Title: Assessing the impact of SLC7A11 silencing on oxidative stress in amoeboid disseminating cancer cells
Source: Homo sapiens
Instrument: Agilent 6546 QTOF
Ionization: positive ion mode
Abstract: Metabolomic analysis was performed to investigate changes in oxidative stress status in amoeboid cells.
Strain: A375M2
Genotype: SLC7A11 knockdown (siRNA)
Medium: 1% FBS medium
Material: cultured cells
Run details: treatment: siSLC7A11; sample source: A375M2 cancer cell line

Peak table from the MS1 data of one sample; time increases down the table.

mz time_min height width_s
117.930 9.00 1.2e4 18
604.789 9.00 8.2e3 21
118.946 9.00 7.7e3 20
418.865 9.00 5.3e3 11
409.201 9.00 5.2e3 9
218.938 9.02 1.4e4 21
414.840 9.02 6.9e3 19
180.929 9.04 2.1e4 20
136.930 9.04 9.2e3 20
282.891 9.04 7.3e3 19
410.816 9.04 7.0e3 20
176.979 9.04 5.6e3 9
272.148 9.04 5.2e3 7
882.561 9.04 5.2e3 15
196.916 9.05 1.3e4 22
246.933 9.05 1.2e4 21
441.786 9.05 1.2e4 6
450.809 9.05 9.3e3 20
227.174 9.07 8.7e3 9
223.140 9.07 8.3e3 9
626.768 9.07 6.7e3 21
100.111 9.07 5.4e3 7
239.965 9.09 1.0e4 20
258.881 9.09 9.8e3 22
578.362 9.09 9.4e3 5
304.886 9.09 8.5e3 19
110.008 9.09 6.7e3 20
599.387 9.10 1.6e4 7
230.889 9.12 5.3e3 21
126.936 9.14 1.0e4 20
124.075 9.14 6.8e3 7
212.039 9.15 7.3e3 5
363.160 9.19 1.3e4 6
112.006 9.19 8.3e3 17
124.042 9.19 7.6e3 16
339.084 9.19 7.2e3 17
401.938 9.20 2.4e4 16
265.101 9.20 2.0e4 14
566.977 9.20 1.5e4 16
282.082 9.20 7.1e3 14
